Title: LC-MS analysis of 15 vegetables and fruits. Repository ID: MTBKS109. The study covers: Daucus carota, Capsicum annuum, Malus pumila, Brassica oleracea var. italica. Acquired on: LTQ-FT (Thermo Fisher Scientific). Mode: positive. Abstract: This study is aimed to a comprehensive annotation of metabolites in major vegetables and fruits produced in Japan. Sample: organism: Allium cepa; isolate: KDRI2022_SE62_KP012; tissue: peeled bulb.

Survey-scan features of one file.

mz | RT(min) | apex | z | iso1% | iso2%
271.186 | 98.54 | 2.8e3 | - | - | -
699.219 | 98.67 | 1.5e4 | - | - | -
1086.337 | 98.67 | 7.1e3 | - | - | -
952.833 | 98.67 | 5.6e3 | - | - | -
951.841 | 98.75 | 9.0e3 | - | - | -
512.278 | 98.75 | 5.8e3 | - | - | -
644.496 | 98.84 | 1.1e4 | - | - | -
658.512 | 98.84 | 6.2e3 | - | - | -
494.294 | 98.84 | 4.3e3 | - | - | -
671.547 | 98.84 | 4.2e3 | - | - | -
450.271 | 98.84 | 3.9e3 | - | - | -
651.142 | 98.92 | 4.4e3 | - | - | -
480.284 | 98.92 | 3.5e3 | - | - | -
677.019 | 99.00 | 2.3e4 | - | - | -
747.086 | 99.06 | 1.4e4 | - | - | -
700.217 | 99.06 | 1.2e4 | - | - | -
1088.325 | 99.06 | 8.2e3 | 1 | 70 | -
688.197 | 99.06 | 6.6e3 | - | - | -
458.279 | 99.06 | 4.6e3 | - | - | -
496.277 | 99.06 | 3.4e3 | - | - | -
1074.308 | 99.11 | 1.3e4 | 1 | 54 | -
738.231 | 99.11 | 9.3e3 | - | - | -
959.683 | 99.11 | 7.8e3 | - | - | -
579.122 | 99.11 | 6.8e3 | - | - | -
938.875 | 99.17 | 6.4e3 | - | - | -
548.608 | 99.17 | 5.3e3 | - | - | -
745.529 | 99.17 | 5.2e3 | - | - | -
663.205 | 99.17 | 3.8e3 | - | - | -
614.483 | 99.25 | 7.7e3 | - | - | -
548.614 | 99.25 | 7.3e3 | - | - | -
671.536 | 99.25 | 5.1e3 | - | - | -
346.284 | 99.25 | 3.3e3 | - | - | -
445.120 | 99.32 | 3.2e4 | 1 | 46 | 26
328.271 | 99.32 | 8.9e3 | - | - | -
1086.324 | 99.32 | 8.0e3 | - | - | -
391.284 | 99.32 | 5.2e3 | - | - | -
632.350 | 99.32 | 3.7e3 | - | - | -
429.089 | 99.38 | 1.0e4 | - | - | -
371.101 | 99.38 | 9.6e3 | - | - | -
463.130 | 99.38 | 8.9e3 | - | - | -
751.772 | 99.38 | 5.9e3 | - | - | -
506.294 | 99.38 | 4.9e3 | - | - | -
688.209 | 99.38 | 4.0e3 | - | - | -
670.172 | 99.38 | 2.8e3 | - | - | -
494.298 | 99.46 | 4.4e3 | - | - | -
611.608 | 99.46 | 4.4e3 | - | - | -
312.361 | 99.46 | 4.1e3 | - | - | -
428.337 | 99.53 | 1.1e4 | 1 | 30 | -
428.249 | 99.53 | 4.0e3 | - | - | -
593.158 | 99.59 | 3.3e4 | - | - | -
366.242 | 99.59 | 5.7e3 | - | - | -
512.281 | 99.66 | 4.6e3 | - | - | -
311.314 | 99.66 | 4.5e3 | - | - | -
595.157 | 99.72 | 1.6e4 | - | - | -
653.487 | 99.72 | 3.6e3 | - | - | -
937.864 | 99.79 | 1.1e4 | - | - | -
640.216 | 99.79 | 5.3e3 | - | - | -
649.919 | 99.84 | 8.7e3 | - | - | -
508.309 | 99.84 | 4.8e3 | - | - | -
596.157 | 99.90 | 6.7e3 | - | - | -
355.070 | 99.97 | 1.9e4 | 1 | 33 | -
577.127 | 99.97 | 1.6e4 | - | - | -
578.128 | 99.97 | 1.2e4 | 1 | 60 | -
649.559 | 100.03 | 3.7e4 | - | - | -
654.580 | 100.03 | 2.6e4 | - | - | -
962.848 | 100.03 | 1.5e4 | - | - | -
638.215 | 100.03 | 1.3e4 | - | - | -
737.230 | 100.03 | 1.3e4 | - | - | -
961.850 | 100.03 | 1.3e4 | - | - | -
512.417 | 100.03 | 1.1e4 | - | - | -
594.159 | 100.09 | 2.2e4 | - | - | -
355.285 | 100.09 | 2.0e4 | - | - | -
632.115 | 100.09 | 1.4e4 | - | - | -
669.608 | 100.09 | 8.6e3 | - | - | -
739.228 | 100.09 | 7.4e3 | - | - | -
430.315 | 100.09 | 5.9e3 | - | - | -
1089.341 | 100.09 | 4.3e3 | - | - | -
310.310 | 100.15 | 2.0e4 | - | - | -
967.407 | 100.15 | 1.2e4 | - | - | -
510.296 | 100.15 | 9.8e3 | - | - | -
639.216 | 100.15 | 9.6e3 | - | - | -
547.602 | 100.15 | 7.9e3 | - | - | -
522.317 | 100.15 | 6.8e3 | - | - | -
359.327 | 100.21 | 1.6e4 | - | - | -
959.688 | 100.21 | 1.1e4 | - | - | -
1124.103 | 100.21 | 1.0e4 | - | - | -
328.320 | 100.21 | 8.9e3 | - | - | -
350.267 | 100.21 | 7.6e3 | - | - | -
391.284 | 100.21 | 7.1e3 | - | - | -
634.110 | 100.21 | 6.7e3 | - | - | -
631.114 | 100.30 | 2.8e4 | - | - | -
671.964 | 100.30 | 1.9e4 | - | - | -
1072.311 | 100.30 | 1.7e4 | 1 | 102 | 91
736.585 | 100.30 | 9.0e3 | - | - | -
422.237 | 100.30 | 5.0e3 | - | - | -
962.243 | 100.36 | 1.4e4 | - | - | -
789.203 | 100.36 | 8.9e3 | - | - | -
520.584 | 100.36 | 8.8e3 | - | - | -
494.292 | 100.36 | 7.5e3 | - | - | -
614.335 | 100.36 | 7.5e3 | - | - | -
